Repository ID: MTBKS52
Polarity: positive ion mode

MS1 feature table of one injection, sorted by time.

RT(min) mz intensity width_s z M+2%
0.13 113.967 6.0e1 7 - -
0.13 139.962 1.1e1 4 - -
0.14 130.966 5.1e1 33 - -
0.14 114.968 1.4e1 8 - -
0.14 112.957 1.3e1 3 - -
0.16 128.953 3.9e1 6 - -
0.16 186.956 3.5e1 6 - -
0.17 142.965 1.4e1 14 - -
0.18 145.935 3.2e1 4 - -
0.21 113.963 4.5e1 4 - -
0.22 143.958 2.6e1 8 - -
0.27 117.937 2.8e1 10 - -
0.28 186.959 2.8e1 12 - -
0.28 135.943 1.8e1 6 - -
0.30 128.950 4.3e1 22 - -
0.32 143.958 2.7e1 18 - -
0.33 114.965 1.5e1 6 - -
0.34 139.959 1.0e1 3 - -
0.37 114.971 1.4e1 7 - -
0.38 186.955 3.1e1 5 - -
0.39 145.926 2.1e1 6 - -
0.41 145.932 3.7e1 18 - -
0.41 114.076 1.2e1 4 - -
0.43 118.945 1.7e1 10 - -
0.43 149.951 1.1e1 3 - -
0.44 128.953 4.8e1 16 - -
0.45 113.966 4.6e1 8 - -
0.46 107.948 1.1e1 3 - -
0.47 241.880 1.4e1 6 - -
0.49 107.955 1.4e1 5 - -
0.54 118.948 1.2e1 5 - -
0.55 113.963 5.7e1 19 - -
0.55 114.976 1.2e1 7 - -
0.56 139.957 1.2e1 4 - -
0.57 107.950 1.3e1 5 - -
0.57 241.882 1.1e1 5 - -
0.57 186.956 3.2e1 7 - -
0.60 135.948 1.4e1 5 - -
0.62 135.945 1.4e1 5 - -
0.63 143.962 2.6e1 13 - -
0.66 128.950 3.5e1 3 - -
0.66 163.100 1.1e1 3 - -
0.68 146.167 5.4e1 4 - -
0.70 296.942 6.5e1 3 - -
0.70 444.834 6.4e1 3 - -
0.70 525.911 4.5e1 3 - -
0.70 105.003 3.7e1 4 - -
0.70 496.904 3.5e1 3 - -
0.70 116.985 2.8e1 4 - -
0.70 558.842 2.7e1 3 - -
0.70 110.309 2.0e1 3 - -
0.70 683.824 1.5e1 3 - -
0.70 308.897 1.4e1 3 - -
0.71 526.897 6.4e1 4 - -
0.71 129.033 6.1e1 4 - -
0.71 215.918 4.9e1 4 - -
0.71 110.263 4.4e1 3 - -
0.71 441.876 4.3e1 4 - -
0.71 115.991 3.7e1 4 - -
0.71 442.874 3.6e1 3 - -
0.71 263.937 3.3e1 3 - -
0.71 243.015 3.3e1 4 - -
0.71 130.021 3.0e1 4 - -
0.71 481.857 2.9e1 3 - -
0.71 586.860 2.5e1 3 - -
0.71 483.847 2.4e1 4 - -
0.71 786.801 1.8e1 4 - -
0.71 898.788 1.3e1 3 - -
0.72 100.025 4.9e1 4 - -
0.72 446.830 2.8e1 3 - -
0.72 445.824 2.6e1 3 - -
0.72 703.785 2.2e1 4 - -
0.72 368.883 2.1e1 2 - -
0.72 712.788 1.4e1 3 - -
0.74 113.965 2.8e1 4 - -
0.74 153.951 1.0e1 4 - -
0.77 426.822 4.2e1 2 - -
0.78 1284.410 6.8e1 3 - -
0.78 1118.478 6.4e1 3 - -
0.78 1134.470 5.9e1 3 - -
0.78 1034.506 5.4e1 3 - -
0.78 1000.517 5.3e1 3 1 -
0.78 1208.426 4.9e1 3 - -
0.78 1073.500 3.7e1 4 - -
0.78 1458.328 3.7e1 2 - -
0.78 996.520 3.2e1 3 - -
0.79 534.709 5.9e1 2 - -
0.79 963.520 5.7e1 3 - -
0.79 965.535 5.6e1 3 - -
0.79 1091.463 5.4e1 3 - -
0.79 448.758 6.1e1 3 - -
0.79 1033.503 4.9e1 2 - -
0.79 724.581 4.6e1 2 - -
0.79 293.853 3.8e1 3 - -
0.83 744.718 3.1e1 2 - -
0.84 116.035 3.3e1 2 - -
0.84 598.128 1.7e1 2 - -
0.86 177.061 5.7e1 2 - -
0.86 120.064 3.8e1 4 - -
0.87 118.086 5.2e1 4 - -
